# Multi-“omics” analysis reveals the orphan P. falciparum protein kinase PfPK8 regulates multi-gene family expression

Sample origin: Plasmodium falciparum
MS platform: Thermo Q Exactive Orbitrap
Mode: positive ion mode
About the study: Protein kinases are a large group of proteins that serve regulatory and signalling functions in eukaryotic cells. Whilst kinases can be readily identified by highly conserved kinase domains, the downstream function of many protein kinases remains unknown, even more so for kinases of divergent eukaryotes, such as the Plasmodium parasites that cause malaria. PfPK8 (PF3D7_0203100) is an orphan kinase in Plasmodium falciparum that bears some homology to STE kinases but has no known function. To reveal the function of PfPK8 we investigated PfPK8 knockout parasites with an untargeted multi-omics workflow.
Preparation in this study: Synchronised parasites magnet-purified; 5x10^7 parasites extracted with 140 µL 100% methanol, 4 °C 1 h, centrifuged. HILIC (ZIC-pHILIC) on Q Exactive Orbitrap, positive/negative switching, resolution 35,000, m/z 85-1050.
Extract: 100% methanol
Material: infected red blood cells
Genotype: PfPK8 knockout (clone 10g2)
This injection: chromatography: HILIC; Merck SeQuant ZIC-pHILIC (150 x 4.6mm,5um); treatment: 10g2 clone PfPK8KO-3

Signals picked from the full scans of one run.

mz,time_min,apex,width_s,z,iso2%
526.314,7.78,2.2e6,5,-,-
524.371,7.78,2.0e6,6,1,-
454.294,7.78,2.0e6,5,-,-
522.355,7.78,1.8e6,6,1,-
667.514,7.78,1.7e6,5,-,-
466.328,7.78,1.7e6,6,-,-
227.175,7.80,4.0e7,5,1,-
453.845,7.80,1.5e7,6,1,-
242.284,7.80,9.2e6,6,1,-
371.265,7.80,8.0e6,5,1,-
247.166,7.80,4.7e6,5,-,-
372.249,7.80,3.0e6,6,1,-
231.170,7.80,2.7e6,5,-,-
485.332,7.80,2.6e6,5,1,-
636.335,7.80,2.0e6,6,-,-
151.096,7.80,2.0e6,5,-,-
480.345,7.80,1.9e6,6,-,-
326.378,7.80,1.8e6,5,1,-
203.139,7.80,1.8e6,6,-,-
272.197,7.80,1.7e6,5,-,-
332.331,7.81,2.1e7,8,1,-
476.250,7.81,1.7e7,6,1,5
530.282,7.81,1.3e7,7,1,7
298.097,7.81,6.3e6,6,1,-
412.796,7.81,3.1e6,6,1,-
496.340,7.81,3.0e6,7,1,-
229.154,7.81,2.5e6,7,-,-
453.275,7.81,2.1e6,5,-,-
298.310,7.81,1.8e6,6,-,-
679.386,7.81,1.6e6,5,-,-
340.259,7.83,1.4e8,6,2,-
304.300,7.83,6.5e6,22,1,6
302.305,7.83,5.5e6,7,1,-
123.055,7.83,3.9e6,5,-,-
299.220,7.83,2.3e6,5,-,-
520.240,7.83,2.1e6,6,1,-
331.254,7.83,1.7e6,5,-,-
356.254,7.83,1.6e6,6,2,-
526.374,7.83,1.6e6,6,2,-
276.728,7.84,3.3e6,7,2,-
189.123,7.86,2.0e6,25,1,-
763.602,7.87,2.5e6,49,-,-
735.572,7.97,1.9e6,55,-,-
732.553,7.97,1.6e6,58,-,-
170.081,8.19,4.2e6,12,1,-
219.134,8.19,1.8e6,43,1,-
302.150,8.54,4.1e6,36,1,-
215.139,8.54,2.3e6,43,1,-
284.331,8.65,1.8e6,62,1,-
239.079,9.01,4.5e6,6,-,-
343.161,9.01,1.5e6,27,1,-
239.085,9.04,2.6e6,12,-,-
222.116,9.17,2.5e7,13,1,5
460.214,9.17,1.3e7,11,1,11
615.403,9.17,7.3e6,13,1,13
239.085,9.18,3.3e6,5,-,-
698.313,9.18,1.8e6,12,1,24
239.072,9.21,3.0e6,8,-,-
239.145,9.31,1.5e6,12,-,-
239.085,9.47,6.6e6,14,-,-
239.137,9.51,5.6e6,11,1,-
477.147,9.56,1.6e6,14,-,-
239.080,9.64,9.3e6,26,1,5
477.132,9.64,2.1e6,19,1,-
477.261,9.64,1.7e6,12,-,-
581.297,9.72,1.6e6,19,1,-
373.233,9.75,3.7e6,52,-,-
239.074,9.77,7.7e6,8,-,-
239.126,9.77,7.1e6,11,-,-
343.198,9.77,3.5e6,19,-,-
239.065,9.77,2.9e6,11,-,-
239.131,9.83,1.0e7,10,1,-
477.276,9.83,2.2e6,17,1,-
270.315,9.89,5.3e6,56,-,-
258.279,9.89,1.6e6,38,1,-
342.169,9.89,1.5e6,98,-,-
130.050,9.97,4.2e6,27,-,-
499.187,9.97,1.7e6,105,-,-
239.085,10.06,8.8e6,5,-,-
508.414,10.06,1.9e6,54,-,-
417.198,10.08,1.3e7,21,1,4
655.296,10.08,4.8e6,21,1,13
239.145,10.08,2.7e6,8,-,-
375.144,10.16,4.6e6,10,1,-
137.046,10.17,5.5e7,11,1,-
120.081,10.19,2.6e6,15,-,-
405.188,10.21,2.9e6,15,-,-
239.130,10.22,8.5e6,6,-,-
166.086,10.27,1.7e7,16,1,-
404.185,10.27,1.4e7,16,-,-
477.261,10.27,1.9e6,16,-,-
239.095,10.28,1.2e7,19,-,-
239.080,10.39,1.3e7,11,1,4
239.138,10.39,8.1e6,7,-,-
477.296,10.39,2.0e6,7,-,-
239.145,10.42,4.9e6,5,-,-
450.194,10.42,2.5e6,30,-,-
239.072,10.44,8.5e6,8,-,-
240.109,10.45,9.3e7,27,1,4
479.202,10.45,4.1e7,21,-,-
239.131,10.45,1.9e7,9,1,-
477.277,10.45,5.7e6,5,1,-
99.092,10.45,2.2e6,22,-,-
953.402,10.47,9.6e6,16,1,-
239.197,10.48,1.9e6,8,-,-
239.105,10.51,1.1e9,27,-,-
477.204,10.51,3.9e8,21,1,-
241.101,10.51,4.2e7,27,-,-
715.303,10.51,3.8e7,21,1,20
480.204,10.51,7.2e6,21,-,-
239.059,10.55,2.8e6,8,-,-
955.401,10.55,2.7e6,16,-,-
834.352,10.55,2.2e6,17,2,-
953.903,10.56,2.2e6,17,-,-
477.133,10.58,4.6e6,11,1,-
477.262,10.58,3.4e6,10,-,-
481.202,10.58,1.7e6,18,-,-
239.079,10.62,1.5e7,11,1,4
239.137,10.62,1.0e7,14,1,-
425.207,10.62,1.8e6,23,-,-
737.285,10.64,2.3e6,87,-,-
239.132,10.69,6.4e6,9,-,-
370.200,10.75,2.5e7,9,1,4
261.088,10.75,2.1e6,10,1,-
238.115,10.76,2.0e6,13,2,-
815.699,10.80,2.0e6,77,1,16
132.102,10.83,6.1e7,13,1,-
261.144,10.83,2.1e6,17,1,-
86.096,10.88,2.8e6,12,1,-
137.046,10.88,2.3e6,12,1,-
318.166,10.89,2.7e6,18,1,-
269.088,10.89,2.6e6,12,1,-
384.187,10.95,1.6e7,18,1,3
440.250,10.95,6.8e6,22,1,4
204.123,11.00,2.1e6,14,1,-
162.076,11.10,1.8e6,12,-,-
334.161,11.23,1.6e6,20,-,-
132.102,11.30,5.0e7,14,1,-
86.096,11.30,2.5e6,12,1,-
212.095,11.37,1.7e7,233,-,-
230.248,11.37,3.1e6,54,-,-
337.679,11.37,1.7e6,14,1,-
187.108,11.42,6.0e7,18,1,-
217.118,11.46,2.8e7,20,1,1
150.058,11.56,1.9e7,12,1,5
133.032,11.56,2.2e6,13,1,4
205.097,11.58,1.4e7,14,1,-
188.071,11.58,5.0e6,16,1,-
244.093,11.84,5.4e6,12,1,2
213.098,11.86,9.7e6,21,1,1
227.114,11.94,4.1e6,16,-,-
253.129,12.09,3.0e6,14,1,-
239.106,12.14,4.6e6,4,1,-
152.057,12.27,1.7e7,14,1,-
130.086,12.37,5.3e7,13,1,-
247.058,12.40,2.7e6,15,1,-
255.101,12.41,4.4e6,14,-,-
118.086,12.46,5.5e7,13,1,-
284.099,12.53,2.1e6,13,1,-
332.075,12.59,4.5e6,13,1,2
713.067,12.68,3.4e6,21,1,-
711.070,12.68,2.7e6,21,1,-
717.061,12.68,1.6e6,23,-,-
715.064,12.73,2.6e6,23,1,-
323.064,12.73,2.1e6,13,1,-
116.071,12.76,9.8e7,12,1,-
327.130,12.82,1.6e7,13,1,2
348.070,12.87,2.3e6,48,1,-
182.081,12.89,3.9e7,13,1,1
165.055,12.89,4.0e6,13,1,-
136.076,12.89,2.3e6,13,1,-
378.150,12.89,2.1e6,9,1,-
239.106,13.04,2.0e6,8,1,-
230.113,13.16,2.7e7,13,1,1
166.053,13.32,4.1e6,13,1,5
233.113,13.39,2.6e6,13,1,-
213.098,13.44,3.5e6,16,1,-
247.092,13.54,2.2e6,13,1,-
348.070,13.55,8.1e7,13,1,2
695.133,13.55,4.1e6,12,1,8
370.052,13.55,1.6e6,19,1,-
136.062,13.57,2.0e6,15,1,-
385.129,13.62,1.9e7,14,1,5
489.266,13.63,2.1e6,12,1,-
277.103,13.65,3.9e6,12,1,2
246.181,13.74,8.2e6,13,-,-
205.068,13.85,4.3e6,9,1,-
251.069,13.92,6.7e6,9,1,6
183.086,13.93,1.7e7,11,1,1
263.087,13.93,8.8e6,9,1,2
200.113,13.93,5.2e6,10,1,-
165.076,13.93,3.9e6,8,1,-
170.058,13.93,2.5e6,8,-,-
147.065,13.93,1.8e6,10,-,-
244.202,13.93,1.7e6,92,1,-
664.116,13.99,6.0e7,14,-,-
524.058,14.03,1.8e6,13,1,-
665.119,14.04,1.5e7,14,1,4
542.068,14.04,7.4e6,14,1,5
308.091,14.06,3.2e8,15,1,4
